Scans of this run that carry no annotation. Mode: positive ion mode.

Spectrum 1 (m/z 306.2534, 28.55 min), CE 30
69.0707, 376; 70.0741, 171; 71.0499, 24; 111.1175, 1000; 112.1208, 818; 113.1241, 81; 199.1694, 31; 200.1729, 77; 201.1757, 22

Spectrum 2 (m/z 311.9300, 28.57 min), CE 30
54.7567, 401; 91.0549, 847; 91.1515, 455; 91.5908, 1000; 91.5959, 600; 92.1842, 442; 103.9701, 466; 168.5321, 460; 251.0462, 879

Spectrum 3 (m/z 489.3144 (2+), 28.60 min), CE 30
69.7080, 106; 73.0656, 121; 73.4141, 113; 79.4186, 102; 83.1220, 121; 87.0443, 138; 89.0606, 1000; 91.5918, 617; 102.0681, 148; 122.9250, 190; 124.0810, 139; 125.0846, 128; 133.0865, 976; 139.9143, 140; 155.0994, 143; 177.1124, 343; 217.6819, 124; 339.5421, 141; 704.2545, 157; 777.7520, 170

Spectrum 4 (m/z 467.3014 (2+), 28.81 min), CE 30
73.0291, 80; 74.0694, 62; 80.0550, 92; 89.0606, 1000; 90.0322, 76; 91.5942, 370; 98.5385, 81; 102.0681, 162; 106.4709, 86; 110.6273, 76; 122.9250, 93; 124.0814, 141; 133.0862, 733; 139.3401, 76; 159.4896, 70; 162.5711, 85; 177.1122, 444; 203.7636, 85; 221.1392, 90; 255.0441, 79; 620.9167, 100; 626.7645, 95; 650.2294, 86

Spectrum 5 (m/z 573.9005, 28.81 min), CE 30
79.0593, 833; 81.9555, 896; 239.1891, 810; 376.8865, 929; 406.0266, 945; 545.0090, 1000

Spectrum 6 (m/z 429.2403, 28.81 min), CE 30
68.9476, 475; 79.9273, 542; 90.0388, 515; 165.0917, 1000; 171.0178, 495; 271.2764, 498

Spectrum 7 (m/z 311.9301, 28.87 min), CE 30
91.0550, 377; 171.2191, 402; 251.0474, 1000; 270.1993, 433

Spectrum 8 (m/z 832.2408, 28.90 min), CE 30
90.8602, 313; 91.0578, 1000; 107.1265, 313; 133.9131, 316; 167.0557, 542; 239.0944, 552; 299.0613, 902; 355.0682, 509; 429.0852, 364; 739.9208, 378

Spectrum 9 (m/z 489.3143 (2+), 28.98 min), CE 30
72.4481, 89; 73.0292, 97; 79.9001, 79; 80.0552, 99; 87.0447, 113; 89.0605, 1000; 91.5921, 448; 102.0683, 93; 108.3677, 90; 133.0865, 681; 146.0110, 81; 170.5305, 95; 177.1129, 175; 221.1384, 147; 284.4313, 127; 322.7879, 155; 338.8027, 191; 339.8073, 146; 340.7999, 604; 358.8079, 167; 412.7833, 248; 430.7960, 417; 753.2685, 95

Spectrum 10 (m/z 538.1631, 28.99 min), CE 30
73.0476, 112; 91.0582, 271; 149.0444, 121; 167.0560, 528; 168.0565, 112; 180.8381, 90; 223.0641, 176; 224.0646, 104; 240.0961, 102; 281.0487, 102; 299.0613, 1000; 300.0620, 817; 301.0601, 630; 302.0590, 190; 330.8470, 184; 345.9802, 187; 346.9744, 170; 361.0245, 109; 407.8200, 132; 417.0364, 135; 425.8293, 281; 443.8398, 143; 481.8181, 236

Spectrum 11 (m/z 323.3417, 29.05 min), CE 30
57.0707, 273; 57.9444, 116; 65.0705, 90; 71.0862, 212; 111.1174, 132; 323.3430, 1000

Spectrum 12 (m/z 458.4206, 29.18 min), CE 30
94.1271, 755; 122.9245, 1000; 272.8033, 691; 415.6694, 892

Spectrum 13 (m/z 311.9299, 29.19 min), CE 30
78.0991, 377; 91.0551, 805; 98.9849, 532; 106.9513, 842; 119.0515, 453; 129.8618, 536; 149.0238, 1000; 251.0478, 752

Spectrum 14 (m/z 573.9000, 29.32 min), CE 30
57.0623, 76; 68.9042, 70; 76.0237, 78; 184.0345, 368; 185.0376, 118; 260.0651, 258; 261.0699, 179; 262.0817, 460; 263.0848, 409; 293.0458, 581; 294.0478, 452; 295.0422, 312; 318.7885, 124; 336.8026, 307; 363.7911, 222; 381.7993, 490; 408.7870, 491; 426.7987, 1000; 427.7980, 97; 447.1201, 183; 448.1108, 95; 468.8446, 320; 471.7968, 146; 489.8055, 309

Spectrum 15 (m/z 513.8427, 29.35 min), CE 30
78.8751, 724; 88.0358, 829; 267.0587, 1000; 273.8492, 823

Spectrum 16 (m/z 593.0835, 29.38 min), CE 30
98.1365, 688; 120.9567, 822; 452.3098, 1000; 460.6594, 928

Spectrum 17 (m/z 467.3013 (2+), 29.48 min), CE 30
71.8295, 69; 72.9601, 58; 78.5591, 62; 79.3286, 74; 87.0448, 167; 89.0605, 839; 90.0634, 84; 91.5914, 286; 102.5694, 74; 123.4803, 65; 124.0811, 146; 131.0703, 88; 133.0863, 1000; 155.1001, 83; 162.6728, 68; 177.1122, 405; 189.4219, 78; 316.4719, 87; 362.1035, 80; 574.6129, 73; 725.2958, 82; 753.4747, 92

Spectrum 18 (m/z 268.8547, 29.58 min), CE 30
113.0199, 262; 122.9249, 1000; 177.1049, 302; 209.1034, 430

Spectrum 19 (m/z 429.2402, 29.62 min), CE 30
78.0867, 682; 129.8540, 959; 132.0074, 885; 165.8928, 710; 186.0364, 851; 257.9584, 809; 258.7959, 1000; 329.3416, 984

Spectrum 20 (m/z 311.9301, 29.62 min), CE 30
91.0546, 1000; 106.9509, 710; 149.0234, 825; 251.0467, 992; 283.7810, 480

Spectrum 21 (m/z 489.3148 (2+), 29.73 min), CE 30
68.5111, 120; 70.1025, 116; 79.7944, 133; 87.0447, 145; 89.0605, 1000; 91.5909, 289; 100.0978, 116; 110.4181, 169; 122.9251, 250; 133.0863, 731; 163.1142, 141; 177.1132, 318; 553.4354, 158; 694.3206, 174

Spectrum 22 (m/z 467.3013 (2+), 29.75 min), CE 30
66.7462, 68; 72.9707, 64; 73.0294, 113; 74.8656, 73; 80.0556, 128; 87.0446, 198; 89.0606, 1000; 90.0638, 74; 91.5895, 186; 91.5953, 210; 102.0680, 143; 104.9359, 70; 124.0808, 95; 133.0862, 854; 175.7656, 82; 177.1127, 391; 194.3583, 95; 377.2844, 97; 452.1848, 93

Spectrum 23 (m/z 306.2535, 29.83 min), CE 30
55.0550, 22; 69.0707, 370; 70.0740, 162; 71.0500, 27; 111.1175, 1000; 112.1207, 823; 113.1241, 87; 199.1698, 36; 200.1733, 77

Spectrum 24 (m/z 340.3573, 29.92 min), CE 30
50.9172, 15; 57.0705, 23; 60.0453, 49; 122.9251, 46; 130.8665, 18; 184.1027, 19; 340.3574, 1000

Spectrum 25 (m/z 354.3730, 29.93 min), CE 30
51.0096, 29; 73.0334, 31; 122.9249, 75; 285.2864, 37; 354.3729, 1000

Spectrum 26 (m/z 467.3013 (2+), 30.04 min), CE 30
71.8327, 51; 73.0291, 142; 80.0550, 104; 81.9503, 61; 87.0446, 121; 89.0606, 1000; 91.5909, 226; 102.0679, 116; 124.0814, 106; 133.0861, 778; 155.0992, 74; 175.0968, 74; 177.1123, 270; 178.1340, 64; 221.1396, 65; 234.9296, 63; 274.5396, 61; 356.2114, 66; 483.1526, 63; 627.2410, 71; 786.2538, 83

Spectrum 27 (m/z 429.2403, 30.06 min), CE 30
85.9640, 743; 139.9144, 1000; 160.8560, 791; 293.8283, 957

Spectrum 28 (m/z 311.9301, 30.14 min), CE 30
59.0591, 390; 66.0546, 451; 91.0551, 1000; 158.0840, 527; 251.0470, 791

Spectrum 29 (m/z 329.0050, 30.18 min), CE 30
98.9848, 1000; 116.9954, 21; 124.9228, 28; 159.0421, 51; 174.9925, 83; 176.9892, 48; 234.9972, 21

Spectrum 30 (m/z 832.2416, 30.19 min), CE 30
62.0540, 355; 68.0999, 383; 91.0579, 710; 95.0980, 407; 99.1074, 383; 110.1301, 353; 116.9918, 417; 167.0568, 812; 239.0950, 467; 274.6973, 411; 280.2873, 428; 285.0122, 453; 299.0635, 952; 355.0696, 643; 359.0296, 1000; 418.9887, 464

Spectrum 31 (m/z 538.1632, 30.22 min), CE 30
69.8866, 96; 73.0477, 191; 91.0579, 326; 112.8715, 133; 149.0445, 161; 167.0559, 663; 168.0564, 206; 169.0521, 122; 223.0635, 197; 225.0430, 275; 267.9761, 112; 281.0488, 109; 299.0624, 972; 300.0621, 1000; 301.0598, 806; 316.3454, 111; 344.9781, 189; 346.9742, 171; 361.0256, 170; 416.0376, 150; 417.0359, 255

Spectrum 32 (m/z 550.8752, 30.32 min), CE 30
79.9549, 122; 85.0079, 119; 178.1331, 141; 259.2191, 147; 357.1772, 167; 395.8210, 202; 409.7982, 208; 422.8033, 1000; 466.3628, 153; 485.8122, 258

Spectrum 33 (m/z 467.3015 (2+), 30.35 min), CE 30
66.0632, 79; 70.2215, 92; 70.8991, 72; 73.0292, 103; 87.0450, 131; 89.0605, 1000; 91.5943, 167; 102.0683, 124; 111.2532, 95; 133.0864, 938; 158.1970, 84; 177.1124, 293; 203.4904, 88; 206.6637, 101; 250.2760, 93; 255.5708, 81

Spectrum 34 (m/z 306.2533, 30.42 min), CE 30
69.0707, 390; 70.0741, 166; 71.0500, 31; 111.1175, 1000; 112.1208, 847; 113.1240, 87; 199.1700, 40; 200.1731, 88

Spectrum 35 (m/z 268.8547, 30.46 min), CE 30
50.0232, 333; 100.0610, 463; 114.1321, 445; 122.9248, 782; 125.0961, 1000; 146.9883, 407; 167.0568, 667; 251.2019, 583

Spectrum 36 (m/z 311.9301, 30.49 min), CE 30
90.9775, 314; 91.0549, 1000; 96.9223, 382; 98.9849, 401; 106.9516, 480; 173.0749, 369; 242.8095, 389; 250.3135, 326; 251.0487, 430

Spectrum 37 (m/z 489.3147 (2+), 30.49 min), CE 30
78.8148, 99; 86.2731, 105; 87.0442, 119; 89.0606, 1000; 91.5952, 325; 94.7427, 112; 102.0678, 138; 121.6248, 129; 122.9248, 254; 133.0868, 814; 162.4304, 117; 177.1122, 309; 182.2413, 108; 338.2153, 101; 415.8760, 128; 427.4285, 104; 433.8242, 123; 605.9578, 143; 630.5182, 128

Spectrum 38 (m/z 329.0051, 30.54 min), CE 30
98.9848, 1000; 116.9956, 26; 124.9231, 26; 159.0423, 66; 174.9929, 96; 176.9903, 43

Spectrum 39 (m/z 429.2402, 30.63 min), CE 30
50.1790, 192; 54.7385, 239; 64.5697, 245; 64.8910, 214; 91.5886, 247; 91.5935, 1000; 213.0395, 288

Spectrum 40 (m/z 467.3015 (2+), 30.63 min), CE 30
71.3578, 66; 73.0292, 119; 74.4474, 62; 83.7501, 72; 87.0446, 142; 89.0605, 1000; 91.5897, 153; 91.5955, 156; 102.0682, 97; 117.0911, 77; 120.1304, 64; 124.0810, 151; 133.0862, 912; 134.0891, 67; 167.4223, 80; 177.1122, 248; 185.0900, 83; 198.5763, 69; 221.1391, 144; 290.4002, 96; 316.1041, 79; 392.0316, 74; 734.2621, 87

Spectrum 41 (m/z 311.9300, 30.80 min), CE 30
69.9142, 367; 91.0549, 825; 106.9510, 855; 112.8966, 537; 149.0230, 798; 157.8297, 480; 251.0462, 1000; 261.1539, 500

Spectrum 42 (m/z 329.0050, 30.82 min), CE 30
98.9848, 1000; 116.9950, 30; 122.9249, 21; 124.9231, 29; 159.0423, 76; 174.9923, 101; 176.9901, 39

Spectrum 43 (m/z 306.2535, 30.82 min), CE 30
55.0550, 22; 69.0707, 371; 70.0741, 151; 71.0499, 24; 111.1174, 1000; 112.1208, 830; 113.1241, 84; 199.1697, 37; 200.1729, 91

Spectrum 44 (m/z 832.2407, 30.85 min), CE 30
62.8965, 352; 73.0476, 354; 80.0071, 380; 163.1362, 425; 167.0558, 620; 239.0964, 800; 285.0091, 543; 299.0633, 1000; 355.0699, 744; 402.9802, 436; 625.7204, 525; 639.5247, 569; 647.0629, 547

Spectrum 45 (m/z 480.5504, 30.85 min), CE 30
79.0260, 9; 104.0676, 10; 122.9243, 22; 136.0194, 9; 255.2510, 13; 256.3009, 11; 299.0610, 14; 480.5506, 1000

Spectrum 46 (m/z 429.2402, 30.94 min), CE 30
53.4781, 204; 74.9815, 239; 75.7021, 229; 85.8092, 286; 91.5933, 1000; 112.9758, 266; 171.2578, 264

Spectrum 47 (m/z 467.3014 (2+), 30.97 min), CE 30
65.9470, 78; 69.4719, 68; 73.0290, 112; 80.0551, 122; 87.0448, 125; 89.0605, 1000; 90.4800, 78; 91.5917, 300; 98.1585, 103; 102.0684, 104; 103.5443, 72; 133.0862, 676; 177.1125, 295; 183.7663, 68; 184.4534, 80; 243.9634, 75; 376.4804, 84; 584.2815, 109; 719.7313, 76

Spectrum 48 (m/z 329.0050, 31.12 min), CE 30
98.9848, 1000; 124.9234, 23; 159.0418, 84; 174.9924, 76; 176.9901, 48

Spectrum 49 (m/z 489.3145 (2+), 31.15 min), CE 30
75.4751, 121; 89.0604, 976; 90.5333, 143; 91.5914, 968; 102.0680, 172; 105.6558, 146; 115.0231, 124; 122.3641, 152; 122.9249, 189; 133.0863, 1000; 139.3406, 121; 148.4268, 138; 173.0269, 151; 177.1122, 287; 213.9726, 139; 255.3931, 151; 369.5394, 142; 508.7077, 148

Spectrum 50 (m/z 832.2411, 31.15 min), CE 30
92.1282, 361; 167.0557, 450; 239.0954, 638; 285.0096, 426; 287.3321, 344; 299.0627, 1000; 305.6989, 394; 342.8218, 351; 359.0289, 427

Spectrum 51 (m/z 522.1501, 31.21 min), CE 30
89.0193, 46; 91.0581, 117; 149.0458, 73; 167.0561, 274; 209.1019, 74; 210.2039, 54; 239.0948, 97; 281.0512, 111; 299.0621, 1000; 300.0624, 266; 344.9780, 125; 359.0292, 95; 401.3430, 54; 415.0339, 112

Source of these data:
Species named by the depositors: Reticulitermes speratus
MS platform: Q Exactive
This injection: tissue: Queen food; organism: Reticulitermes speratus; isolate: QF_MT548
